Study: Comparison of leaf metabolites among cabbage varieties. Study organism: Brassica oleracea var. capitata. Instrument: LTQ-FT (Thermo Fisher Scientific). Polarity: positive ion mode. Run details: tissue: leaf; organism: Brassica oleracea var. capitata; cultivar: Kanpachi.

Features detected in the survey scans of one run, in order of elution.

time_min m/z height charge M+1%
31.09 143.118 7.7e3 - -
31.09 551.330 5.0e3 - -
31.12 1147.754 1.0e4 - -
31.12 1120.647 7.7e3 - -
31.12 1124.600 7.3e3 - -
31.16 381.035 2.8e4 - -
31.16 308.000 1.8e4 - -
31.16 315.093 1.4e4 - -
31.25 266.232 4.5e4 - -
31.25 309.997 1.7e4 - -
31.25 376.020 7.0e3 - -
31.38 812.419 1.3e4 - -
31.38 142.097 1.2e4 - -
31.38 726.377 7.7e3 - -
31.42 239.212 9.7e3 - -
31.42 379.043 8.1e3 - -
31.42 611.264 7.5e3 - -
31.42 727.331 5.3e3 - -
31.48 1118.792 5.9e3 - -
31.51 1133.741 1.1e4 - -
31.51 223.506 1.0e4 - -
31.51 541.274 9.6e3 - -
31.51 1126.689 9.5e3 - -
31.51 1119.765 7.3e3 - -
31.57 381.035 3.1e4 - -
31.57 610.274 2.3e4 - -
31.57 612.290 1.0e4 - -
31.61 382.029 2.5e4 - -
31.61 843.454 1.1e4 - -
31.67 315.093 1.3e4 - -
31.67 224.185 1.2e4 - -
31.67 540.927 7.9e3 - -
31.70 1121.732 1.8e4 - -
31.77 726.345 1.1e4 - -
31.77 235.173 8.2e3 - -
31.80 249.206 1.7e4 - -
31.80 1141.656 1.4e4 - -
31.80 198.185 1.1e4 - -
31.80 811.902 9.9e3 - -
31.80 810.953 8.9e3 - -
31.80 497.111 8.9e3 - -
31.83 266.235 8.4e3 - -
31.87 641.270 1.3e4 - -
31.87 1146.753 8.9e3 - -
31.90 540.605 1.3e4 - -
31.93 199.029 9.9e3 - -
31.93 223.502 8.5e3 - -
31.96 309.997 1.6e4 - -
31.96 1119.649 1.6e4 1 34
32.06 541.281 2.4e4 - -
32.09 609.302 3.0e4 - -
32.09 811.438 8.8e3 - -
32.12 493.117 1.7e4 - -
32.12 1124.600 1.2e4 - -
32.12 608.267 1.2e4 - -
32.12 469.347 7.2e3 - -
32.19 382.029 2.3e4 - -
32.19 309.997 1.6e4 - -
32.19 380.041 1.1e4 - -
32.19 469.339 9.5e3 - -
32.22 1146.753 1.2e4 - -
32.22 267.236 9.7e3 - -
32.22 843.454 8.2e3 - -
32.26 495.114 2.5e4 - -
32.26 812.420 1.3e4 - -
32.26 834.405 9.5e3 - -
32.26 1101.764 6.4e3 - -
32.29 249.206 1.8e4 - -
32.29 810.454 1.3e4 - -
32.29 811.877 8.0e3 - -
32.29 235.185 6.7e3 - -
32.32 224.185 1.4e4 - -
32.32 612.289 1.1e4 - -
32.32 378.017 1.1e4 - -
32.32 142.097 1.0e4 - -
32.32 726.378 8.8e3 - -
32.36 541.273 1.2e4 - -
32.36 540.927 8.5e3 - -
32.39 343.295 3.3e4 - -
32.42 641.270 1.4e4 - -
32.45 266.232 4.5e4 - -
32.45 249.206 2.0e4 - -
32.45 1495.786 1.7e4 - -
32.45 1123.751 6.7e3 - -
32.49 609.234 9.2e3 - -
32.52 223.508 9.8e3 - -
32.55 308.000 1.6e4 - -
32.58 224.185 1.3e4 - -
32.61 249.206 1.6e4 - -
32.61 724.490 1.2e4 - -
32.65 540.938 9.6e3 - -
32.65 142.097 8.8e3 - -
32.65 235.173 8.5e3 - -
32.65 727.330 6.1e3 - -
32.68 249.206 1.3e4 - -
32.72 610.274 2.4e4 - -
32.72 379.034 1.7e4 - -
32.72 726.380 1.1e4 - -
32.72 611.262 6.8e3 - -
32.72 470.341 5.0e3 - -
32.75 382.029 2.6e4 - -
32.75 811.439 9.1e3 - -
32.75 1146.752 7.8e3 - -
32.78 381.035 2.9e4 - -
32.85 308.000 1.6e4 - -
32.85 818.395 6.4e3 - -
32.89 843.454 1.2e4 - -
32.89 1124.723 8.9e3 - -
32.92 608.267 9.5e3 - -
32.92 235.165 8.3e3 - -
32.92 540.928 7.4e3 - -
32.95 493.117 1.9e4 - -
32.99 611.277 6.8e3 - -
33.02 309.997 1.5e4 - -
33.02 844.456 7.1e3 - -
33.02 810.955 6.6e3 - -
33.06 728.365 1.2e4 - -
33.06 812.419 1.0e4 - -
33.13 142.097 1.6e4 - -
33.13 379.043 1.0e4 - -
33.16 316.284 4.2e4 - -
33.19 382.029 2.4e4 - -
33.22 249.206 1.7e4 - -
33.26 612.289 1.3e4 - -
33.26 391.284 8.4e3 - -
33.26 554.176 7.0e3 - -
33.29 198.185 1.1e4 - -
33.29 377.046 9.8e3 - -
33.33 1118.645 2.2e4 - -
33.33 378.017 7.3e3 - -
33.39 611.262 4.6e3 - -
33.46 239.212 5.4e3 - -
33.46 235.191 4.6e3 - -
33.50 1141.657 1.2e4 - -
33.53 315.093 1.8e4 - -
33.53 309.997 1.4e4 - -
33.53 375.952 5.0e3 - -
33.56 316.282 2.8e4 - -
33.56 316.278 2.0e4 - -
33.56 626.278 8.1e3 - -
33.59 469.339 1.0e4 - -
33.59 223.510 8.1e3 - -
33.59 236.177 6.3e3 - -
33.62 726.345 1.2e4 - -
33.62 224.186 1.1e4 - -
33.62 843.454 9.8e3 - -
33.62 381.026 7.1e3 - -
33.66 381.035 3.4e4 - -
33.66 376.020 7.7e3 - -
33.69 1495.781 1.7e4 - -
33.69 241.074 1.6e4 - -
33.72 1102.621 1.2e4 - -
33.79 266.232 4.3e4 - -
33.79 610.273 1.7e4 - -
33.79 608.267 1.3e4 - -
33.79 378.017 6.6e3 - -
33.83 379.029 1.3e4 - -
33.83 1133.741 1.2e4 - -
33.86 612.288 9.1e3 - -
33.86 199.029 7.5e3 - -
33.89 309.997 1.8e4 - -
33.89 249.206 1.6e4 - -
33.89 611.265 9.8e3 - -
33.96 266.232 4.6e4 - -
33.96 1146.750 1.4e4 - -
34.00 382.029 2.0e4 - -
34.00 1103.621 6.5e3 - -
34.03 609.234 9.5e3 - -
34.10 381.035 3.5e4 - -
34.10 382.029 2.3e4 - -
34.10 1118.794 6.0e3 - -
34.16 308.000 1.9e4 - -
34.16 810.955 8.4e3 - -
34.16 540.956 6.0e3 - -
34.20 315.093 1.6e4 - -
34.20 1123.718 1.3e4 - -
34.23 142.097 1.0e4 - -
34.23 1124.614 8.1e3 - -
34.27 223.513 9.8e3 - -
34.30 223.514 1.1e4 - -
34.30 612.288 1.0e4 - -
34.33 470.357 3.9e4 - -
34.33 381.035 3.2e4 - -
34.36 728.366 1.1e4 - -
34.36 469.347 9.3e3 - -
34.40 493.117 1.8e4 - -
34.43 810.453 1.3e4 - -
34.43 1124.601 1.2e4 - -
34.47 551.351 3.3e4 - -
34.47 812.420 1.3e4 - -
34.47 540.603 1.1e4 - -
34.47 611.262 9.2e3 - -
34.47 470.342 6.3e3 - -
34.50 381.035 3.4e4 - -
34.50 811.903 1.5e4 - -
34.50 541.274 1.2e4 - -
34.50 834.520 9.2e3 - -
34.53 540.593 1.2e4 - -
34.53 379.043 1.2e4 - -
34.57 249.206 1.7e4 - -
34.57 727.330 7.2e3 - -
34.60 382.029 2.7e4 - -
34.60 315.092 1.9e4 - -
34.60 308.000 1.9e4 - -
34.60 267.236 1.1e4 - -
34.60 378.017 9.0e3 - -
34.63 380.037 1.8e4 - -
34.63 1495.786 1.5e4 - -
34.67 249.205 1.5e4 - -
34.67 726.345 1.2e4 - -
34.67 1119.767 1.1e4 - -
34.67 611.277 8.0e3 - -
34.67 142.097 7.9e3 - -
34.70 695.464 1.1e4 - -
34.70 469.347 1.1e4 - -
34.70 1124.723 1.1e4 - -
34.73 610.305 1.1e4 - -
34.73 235.185 6.3e3 - -
34.76 318.297 3.3e4 1 20
34.76 318.293 3.3e4 1 20
34.76 1141.657 1.8e4 - -
34.79 607.264 2.5e4 - -
34.79 228.195 1.6e4 - -
34.79 1101.764 1.0e4 - -
34.79 727.402 9.7e3 - -
34.82 224.185 1.5e4 - -
34.86 266.232 4.2e4 - -
34.86 541.281 4.0e4 - -
34.86 810.955 9.5e3 - -
34.92 224.185 1.5e4 - -
34.95 266.232 3.7e4 - -
34.95 249.206 1.7e4 - -
34.99 235.184 2.0e4 - -
34.99 708.467 1.6e4 - -
34.99 142.097 1.1e4 - -
35.02 834.521 1.4e4 - -
35.02 389.111 6.2e3 - -
35.02 381.025 6.1e3 - -
35.05 1495.788 1.8e4 - -
35.05 308.000 1.8e4 - -
35.05 811.439 1.1e4 - -
35.12 811.400 2.6e4 - -
35.12 309.997 1.8e4 - -
35.15 551.853 2.5e4 - -
35.15 708.467 1.3e4 - -
35.18 198.185 1.2e4 - -
35.22 609.315 7.6e3 - -
35.25 377.047 1.0e4 - -
35.25 811.878 7.7e3 - -
35.25 307.992 6.2e3 - -
35.28 343.265 8.6e3 - -
35.28 378.048 8.0e3 - -
35.34 241.074 1.4e4 - -
35.34 579.271 8.6e3 - -
35.34 640.287 7.8e3 - -
35.34 1118.794 6.9e3 - -
35.34 609.240 6.6e3 - -
35.38 382.029 2.8e4 - -
35.38 818.913 1.9e4 - -
35.41 1119.658 1.4e4 - -
35.41 843.454 1.1e4 - -
35.41 1124.724 7.6e3 - -
35.44 309.997 1.5e4 - -
35.44 695.464 1.1e4 - -
35.44 707.431 6.9e3 - -
35.48 267.235 9.9e3 - -
35.55 641.270 1.3e4 - -
35.55 545.943 1.2e4 - -
35.58 142.097 1.2e4 - -
35.58 612.288 1.1e4 - -
35.58 1124.754 6.7e3 - -
35.61 812.420 1.2e4 - -
35.61 1120.647 7.8e3 - -
35.61 469.347 6.5e3 - -
35.64 551.351 3.7e4 - -
35.64 1118.764 1.2e4 - -
35.67 266.232 4.0e4 - -
35.67 315.093 2.2e4 - -
35.67 308.000 1.6e4 - -
35.71 540.939 1.3e4 - -
35.74 541.613 1.1e4 - -
35.74 199.029 5.2e3 - -
35.78 381.035 4.0e4 - -
35.81 380.039 1.3e4 - -
35.81 726.346 1.0e4 - -
35.81 725.494 7.1e3 - -
35.81 381.025 7.1e3 - -
35.84 224.185 1.5e4 - -
35.84 142.097 1.1e4 - -
35.88 249.206 2.1e4 - -
35.88 389.111 8.8e3 - -
35.88 223.517 8.3e3 - -
35.88 379.044 7.8e3 - -
35.94 315.093 1.8e4 - -
35.94 694.452 6.7e3 - -
35.98 677.344 1.5e4 - -
35.98 1104.705 1.3e4 - -
35.98 224.186 1.2e4 - -
35.98 726.377 1.1e4 - -
35.98 1118.792 7.7e3 - -
35.98 540.956 7.1e3 - -
35.98 833.499 6.8e3 - -
35.98 235.186 5.9e3 - -
36.01 198.185 7.6e3 - -
36.01 611.261 7.2e3 - -
36.01 694.387 6.8e3 - -
36.01 235.165 4.4e3 - -
36.04 1132.738 1.9e4 1 79
36.04 810.453 1.0e4 - -
36.04 378.017 7.9e3 - -
36.08 315.092 1.3e4 - -
36.08 376.021 7.2e3 - -
36.11 541.281 3.7e4 - -
36.11 726.326 1.8e4 - -
36.11 381.031 6.6e3 - -
36.14 610.274 2.1e4 - -
36.17 545.943 1.7e4 3 57
36.20 239.212 5.7e3 - -
36.24 308.000 1.9e4 - -
36.24 724.491 1.6e4 - -
36.24 811.877 8.3e3 - -
36.27 249.206 2.9e4 - -
36.27 726.345 1.8e4 - -
36.27 1141.658 1.5e4 - -
36.27 223.521 1.1e4 - -
36.27 552.354 7.6e3 - -
36.31 376.021 8.6e3 - -
36.34 267.235 1.7e4 - -
36.34 540.622 9.4e3 - -
36.34 640.285 7.7e3 - -
36.34 327.271 6.1e3 - -
36.37 404.205 4.4e4 - -
36.37 376.046 2.6e4 - -
36.37 235.173 6.9e3 - -
36.43 834.521 1.4e4 - -
36.46 621.353 2.9e4 - -
36.46 387.176 1.9e4 - -
36.46 387.170 1.8e4 - -
36.46 404.196 1.8e4 - -
36.46 404.211 1.4e4 - -
36.46 249.201 1.3e4 - -
36.49 790.380 3.4e4 - -
36.49 764.207 3.2e4 1 39
36.49 266.228 2.6e4 - -
36.49 418.222 2.3e4 - -
36.49 693.448 1.7e4 - -
36.52 271.188 2.0e4 - -
36.55 266.231 4.0e4 - -
36.58 309.997 1.9e4 - -
36.60 551.853 2.6e4 - -
36.60 308.000 2.4e4 - -
36.63 381.035 3.8e4 - -
36.63 625.275 2.5e4 - -
36.66 495.114 3.2e4 - -
36.66 1126.685 1.7e4 - -
36.69 253.076 3.0e4 - -
36.69 382.029 2.9e4 - -
36.69 377.032 2.1e4 - -
36.71 1103.703 4.6e4 - -
36.71 726.326 2.9e4 - -
36.71 1124.601 2.8e4 - -
36.71 810.937 2.1e4 - -
36.71 379.030 1.7e4 - -
36.74 380.022 3.2e4 - -
36.82 493.116 2.0e4 - -
36.82 223.519 1.1e4 - -
36.88 469.347 8.8e3 - -
36.94 609.232 7.5e3 - -
36.96 610.296 1.4e4 - -
37.00 818.912 2.1e4 - -
37.00 541.614 1.5e4 - -
37.00 315.093 1.4e4 - -
37.00 609.235 9.2e3 - -
37.03 612.208 1.4e4 - -
37.03 833.500 9.3e3 - -
37.03 834.407 7.1e3 - -
37.06 641.270 1.5e4 - -
37.06 1141.657 1.3e4 - -
37.06 378.017 7.3e3 - -
37.06 1119.766 6.5e3 - -
37.09 540.604 9.7e3 - -
37.09 343.266 9.5e3 - -
37.12 811.401 2.4e4 - -
37.12 224.185 1.4e4 - -
37.15 249.206 2.1e4 - -
37.15 315.092 1.9e4 - -
37.15 780.554 1.0e4 - -
37.18 551.351 3.2e4 - -
37.18 476.277 2.9e4 - -
37.18 463.130 8.5e3 - -
37.21 626.278 9.0e3 - -
37.21 378.048 7.1e3 - -
37.21 559.340 6.0e3 - -
37.24 236.185 9.7e3 - -
37.33 254.089 1.3e4 - -
37.36 381.035 3.4e4 1 19
37.36 223.522 1.1e4 - -
37.36 1124.753 6.5e3 - -
37.40 315.092 1.1e4 - -
37.43 391.284 6.8e3 - -
